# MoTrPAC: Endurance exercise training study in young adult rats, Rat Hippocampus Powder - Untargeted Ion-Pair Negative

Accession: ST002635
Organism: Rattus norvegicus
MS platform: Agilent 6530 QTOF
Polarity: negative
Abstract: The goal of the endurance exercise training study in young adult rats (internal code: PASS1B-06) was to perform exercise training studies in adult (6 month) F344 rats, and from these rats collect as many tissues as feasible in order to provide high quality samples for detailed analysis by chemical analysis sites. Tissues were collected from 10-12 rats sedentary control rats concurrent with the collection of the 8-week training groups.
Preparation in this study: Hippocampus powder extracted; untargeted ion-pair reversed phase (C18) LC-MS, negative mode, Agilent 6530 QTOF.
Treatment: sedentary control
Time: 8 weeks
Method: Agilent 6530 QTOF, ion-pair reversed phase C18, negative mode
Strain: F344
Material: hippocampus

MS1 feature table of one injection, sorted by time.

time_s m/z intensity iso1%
896 1072.470 4.0e3 -
896 949.095 3.8e3 -
896 557.250 3.7e3 -
896 552.233 3.3e3 52
896 303.210 3.2e3 -
896 1156.436 3.1e3 -
896 297.130 2.7e3 -
896 1051.493 2.6e3 -
896 773.205 2.4e3 -
896 994.278 2.3e3 -
896 884.186 1.7e3 -
896 378.212 1.3e3 -
897 565.234 1.6e3 -
897 594.256 1.5e3 -
897 468.250 1.4e3 -
897 969.157 1.3e3 -
898 607.277 5.1e3 -
898 628.306 3.8e3 -
898 446.255 2.9e3 -
898 1119.035 1.8e3 71
898 749.206 1.5e3 -
898 746.234 1.5e3 -
898 132.914 1.4e3 -
898 568.308 1.3e3 -
899 755.155 4.2e3 31
899 840.125 3.2e3 46
899 671.185 2.6e3 -
899 925.096 2.3e3 -
899 383.263 2.0e3 -
899 1074.239 1.8e3 57
899 571.812 1.2e3 -
901 570.286 5.2e3 -
901 604.357 4.9e3 -
901 552.324 1.2e3 -
902 362.237 5.0e3 19
902 860.254 4.4e3 35
902 1053.341 2.7e3 -
902 656.832 2.5e3 -
902 666.299 1.5e3 -
902 984.998 1.3e3 -
902 1115.186 1.3e3 -
902 542.302 1.2e3 -
903 591.292 5.1e3 43
903 337.205 4.8e3 -
903 679.249 4.7e3 26
903 578.346 4.4e3 45
903 607.329 4.1e3 -
903 470.262 2.9e3 -
903 130.944 2.7e3 -
903 764.226 2.7e3 46
903 849.203 2.3e3 41
903 934.181 2.2e3 -
903 493.339 2.1e3 -
903 1019.157 1.6e3 -
903 349.205 1.5e3 -
903 1140.670 1.4e3 77
903 799.432 1.4e3 -
903 601.406 1.2e3 -
903 727.643 1.2e3 -
904 679.306 3.8e3 -
904 657.276 3.7e3 -
904 767.260 3.5e3 -
904 730.620 3.2e3 -
904 826.785 2.6e3 -
904 421.205 2.2e3 -
904 679.110 2.2e3 -
904 1184.702 1.9e3 74
904 1166.697 1.8e3 -
904 764.088 1.8e3 -
904 671.353 1.7e3 -
904 407.187 1.4e3 -
904 472.004 1.4e3 -
904 478.294 1.4e3 -
904 676.276 1.3e3 -
904 728.593 1.3e3 -
904 486.877 1.2e3 -
905 594.132 3.8e3 -
905 389.309 3.3e3 -
905 741.809 2.9e3 -
905 852.237 2.8e3 -
905 810.598 2.3e3 -
905 571.854 2.0e3 -
905 849.063 2.0e3 -
905 996.743 2.0e3 -
905 681.298 1.7e3 -
905 469.028 1.6e3 -
905 653.232 1.5e3 -
905 823.615 1.4e3 -
905 399.323 1.2e3 -
905 1040.039 1.2e3 -
908 1152.074 3.9e3 32
908 721.274 3.5e3 -
908 480.272 3.0e3 -
908 1049.597 2.6e3 -
908 718.300 2.5e3 -
908 460.272 2.3e3 -
908 341.174 2.0e3 -
908 806.438 1.8e3 -
908 708.353 1.8e3 -
908 679.057 1.6e3 -
908 711.327 1.6e3 -
908 1021.547 1.6e3 -
908 820.453 1.5e3 -
908 528.433 1.3e3 -
908 525.243 1.3e3 -
908 1134.568 1.3e3 -
908 475.293 1.2e3 -
909 956.046 4.6e3 33
909 834.468 4.2e3 56
909 573.379 3.6e3 33
909 388.223 2.9e3 -
909 724.249 2.8e3 -
909 679.198 2.2e3 -
909 727.319 1.8e3 -
909 822.545 1.8e3 -
909 1004.542 1.6e3 75
909 568.223 1.6e3 -
909 468.994 1.5e3 -
909 1017.537 1.5e3 -
909 848.999 1.4e3 -
909 981.943 1.2e3 -
909 390.282 1.2e3 -
910 594.222 5.5e3 30
910 424.145 4.3e3 -
910 496.274 4.0e3 -
910 741.751 3.3e3 -
910 381.203 2.9e3 -
910 996.663 2.2e3 -
910 130.935 1.9e3 -
910 591.247 1.9e3 -
910 646.318 1.6e3 -
910 764.167 1.5e3 -
910 486.838 1.4e3 -
910 367.203 1.4e3 -
910 849.137 1.2e3 -
910 552.278 1.1e3 -
911 808.535 5.6e3 -
911 730.564 3.1e3 -
911 502.255 2.6e3 -
911 911.692 2.2e3 -
911 657.227 1.6e3 -
911 491.285 1.3e3 -
911 727.535 1.2e3 -
914 1008.225 5.3e3 35
914 648.250 4.8e3 30
914 1189.662 4.0e3 73
914 1093.202 3.5e3 -
914 568.325 2.8e3 -
914 1084.620 2.5e3 69
914 1178.179 2.4e3 -
914 716.257 1.9e3 -
914 469.285 1.9e3 -
914 566.346 1.7e3 -
914 801.233 1.7e3 -
914 713.348 1.7e3 -
914 737.400 1.5e3 -
914 1169.598 1.4e3 -
914 631.338 1.4e3 -
915 999.642 5.7e3 64
915 673.369 4.0e3 50
915 747.345 3.3e3 41
915 481.328 3.2e3 42
915 1101.709 3.2e3 60
915 496.313 2.7e3 -
915 750.319 2.6e3 34
915 506.326 2.2e3 -
915 652.383 1.8e3 49
915 832.321 1.5e3 -
915 783.243 1.5e3 -
915 472.004 1.3e3 -
915 835.295 1.3e3 -
915 832.517 1.3e3 -
915 846.535 1.3e3 -
915 523.296 1.2e3 -
915 632.349 1.1e3 -
916 613.288 5.2e3 43
916 687.384 4.7e3 40
916 644.323 3.2e3 -
916 670.393 3.1e3 39
916 610.314 2.6e3 -
916 1026.320 2.3e3 49
916 460.283 1.7e3 -
916 723.384 1.5e3 50
916 720.394 1.3e3 -
916 399.323 1.3e3 -
916 1041.634 1.2e3 -
916 561.357 1.1e3 -
917 974.629 4.2e3 36
917 684.410 4.2e3 40
917 534.283 3.9e3 -
917 622.233 2.1e3 -
917 698.270 2.0e3 -
917 720.403 2.0e3 41
917 611.316 1.7e3 -
917 513.312 1.3e3 -
917 1157.697 1.3e3 -
917 619.259 1.2e3 -
917 692.316 1.2e3 -
917 707.209 1.1e3 -
918 1023.644 5.6e3 59
